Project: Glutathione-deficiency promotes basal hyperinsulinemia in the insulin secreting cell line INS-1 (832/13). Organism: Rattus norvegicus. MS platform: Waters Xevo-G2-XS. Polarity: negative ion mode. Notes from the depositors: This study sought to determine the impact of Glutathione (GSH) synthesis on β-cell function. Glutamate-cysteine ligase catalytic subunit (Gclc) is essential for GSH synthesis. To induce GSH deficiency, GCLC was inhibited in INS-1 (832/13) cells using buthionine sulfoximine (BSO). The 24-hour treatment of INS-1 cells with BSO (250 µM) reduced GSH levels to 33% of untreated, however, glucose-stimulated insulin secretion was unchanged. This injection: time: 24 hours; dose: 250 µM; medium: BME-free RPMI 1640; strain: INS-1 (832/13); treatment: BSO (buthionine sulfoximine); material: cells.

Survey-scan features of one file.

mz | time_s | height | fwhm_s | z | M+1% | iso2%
961.603 | 29 | 9.7e3 | 2 | 1 | 56 | -
409.309 | 29 | 9.6e3 | 1 | - | - | -
197.154 | 29 | 9.5e3 | 2 | - | - | -
985.603 | 29 | 7.3e3 | 1 | 1 | 63 | -
543.054 | 29 | 6.7e3 | 3 | - | - | -
491.340 | 29 | 4.5e4 | 2 | 1 | 35 | -
821.544 | 29 | 2.5e4 | 2 | 1 | 40 | 12
433.261 | 29 | 2.1e4 | 1 | 1 | 34 | -
819.529 | 29 | 1.8e4 | 2 | 1 | 34 | -
310.155 | 29 | 1.4e4 | 3 | - | - | -
711.444 | 29 | 1.4e4 | 2 | 1 | 39 | -
929.577 | 29 | 1.3e4 | 2 | 1 | 58 | 38
1149.694 | 29 | 8.1e3 | 2 | 1 | 72 | -
653.298 | 29 | 7.8e3 | 1 | - | - | -
815.500 | 29 | 7.2e3 | 2 | - | - | -
267.063 | 29 | 7.0e3 | 7 | - | - | -
363.218 | 29 | 6.6e3 | 1 | - | - | -
459.324 | 29 | 6.3e3 | 3 | - | - | -
817.513 | 29 | 6.0e3 | 2 | - | - | -
232.922 | 29 | 6.3e4 | 3 | - | - | -
295.136 | 29 | 4.7e4 | 3 | 1 | 17 | -
793.513 | 29 | 4.7e4 | 2 | 1 | 43 | 18
239.059 | 29 | 4.2e4 | 1 | - | - | -
241.054 | 29 | 3.7e4 | 2 | - | - | -
387.032 | 29 | 3.6e4 | 2 | 1 | 21 | -
236.095 | 29 | 3.4e4 | 2 | - | - | -
196.992 | 29 | 2.4e4 | 4 | - | - | -
449.288 | 29 | 2.0e4 | 2 | 1 | 28 | -
601.362 | 29 | 2.0e4 | 2 | 1 | 28 | -
119.015 | 29 | 1.7e4 | 4 | - | - | -
791.498 | 29 | 1.1e4 | 2 | - | - | -
859.528 | 29 | 9.7e3 | 2 | - | - | -
242.012 | 29 | 7.6e3 | 3 | - | - | -
559.311 | 29 | 6.1e3 | 1 | - | - | -
539.305 | 29 | 6.0e3 | 2 | - | - | -
278.937 | 29 | 5.3e3 | 3 | - | - | -
228.983 | 29 | 4.9e3 | 2 | - | - | -
264.064 | 30 | 6.8e4 | 1 | - | - | -
165.040 | 30 | 3.7e4 | 2 | - | - | -
396.218 | 30 | 3.5e4 | 3 | - | - | -
274.126 | 30 | 3.5e4 | 3 | - | - | -
321.171 | 30 | 2.5e4 | 1 | - | - | -
449.293 | 30 | 2.0e4 | 2 | 1 | 29 | -
765.480 | 30 | 1.9e4 | 2 | 1 | 38 | -
149.006 | 30 | 1.8e4 | 2 | - | - | -
833.509 | 30 | 1.6e4 | 2 | 1 | 48 | -
835.524 | 30 | 1.4e4 | 2 | - | - | -
435.348 | 30 | 1.1e4 | 2 | - | - | -
569.242 | 30 | 9.5e3 | 3 | 1 | 31 | -
521.268 | 30 | 7.7e3 | 2 | - | - | -
410.136 | 30 | 7.7e3 | 1 | - | - | -
497.291 | 30 | 7.0e3 | 4 | 1 | 32 | -
614.310 | 30 | 6.9e3 | 3 | - | - | -
405.268 | 30 | 6.6e3 | 2 | - | - | -
767.490 | 30 | 5.9e3 | 1 | - | - | -
306.033 | 30 | 5.1e3 | 1 | - | - | -
807.493 | 30 | 4.3e4 | 2 | 1 | 39 | 18
875.532 | 30 | 2.3e4 | 2 | 1 | 47 | 18
573.331 | 30 | 2.2e4 | 2 | - | - | -
489.275 | 30 | 2.2e4 | 2 | - | - | -
873.519 | 30 | 2.0e4 | 2 | 1 | 57 | -
737.453 | 30 | 1.4e4 | 1 | - | - | -
444.200 | 30 | 8.1e3 | 2 | - | - | -
314.872 | 30 | 7.9e3 | 3 | - | - | -
628.323 | 30 | 7.6e3 | 4 | - | - | -
447.061 | 30 | 6.9e3 | 2 | - | - | -
837.557 | 30 | 6.8e3 | 2 | - | - | -
806.481 | 30 | 6.2e3 | 1 | - | - | -
413.220 | 30 | 6.2e3 | 2 | - | - | -
399.216 | 30 | 5.8e3 | 2 | - | - | -
447.381 | 30 | 6.1e4 | 2 | 1 | 28 | -
677.405 | 30 | 4.6e4 | 1 | 1 | 36 | 10
205.159 | 30 | 3.9e4 | 1 | - | - | -
227.038 | 30 | 3.6e4 | 3 | - | - | -
208.097 | 30 | 3.4e4 | 2 | - | - | -
307.156 | 30 | 2.5e4 | 1 | - | - | -
445.367 | 30 | 2.5e4 | 2 | - | - | -
739.468 | 30 | 2.3e4 | 2 | 1 | 42 | -
446.372 | 30 | 2.1e4 | 2 | - | - | -
402.134 | 30 | 1.5e4 | 3 | - | - | -
691.396 | 30 | 1.3e4 | 2 | 1 | 44 | -
475.265 | 30 | 1.1e4 | 3 | - | - | -
838.573 | 30 | 9.7e3 | 2 | - | - | -
701.426 | 30 | 7.5e3 | 1 | - | - | -
305.214 | 30 | 5.6e3 | 1 | - | - | -
375.050 | 31 | 7.5e4 | 1 | 1 | 16 | 7
365.022 | 31 | 7.2e4 | 2 | 1 | 14 | 36
388.355 | 31 | 6.6e4 | 1 | - | - | -
727.443 | 31 | 4.8e4 | 1 | 1 | 42 | -
404.149 | 31 | 3.5e4 | 4 | - | - | -
327.171 | 31 | 3.3e4 | 3 | - | - | -
152.983 | 31 | 3.1e4 | 1 | - | - | -
812.560 | 31 | 3.1e4 | 2 | 1 | 49 | -
786.544 | 31 | 3.1e4 | 2 | 1 | 46 | -
373.045 | 31 | 2.3e4 | 1 | - | - | -
810.544 | 31 | 2.0e4 | 1 | 1 | 50 | -
289.033 | 31 | 2.0e4 | 1 | - | - | -
388.512 | 31 | 1.8e4 | 2 | 2 | 37 | -
725.431 | 31 | 1.7e4 | 3 | 1 | 41 | -
461.362 | 31 | 1.6e4 | 2 | 1 | 34 | -
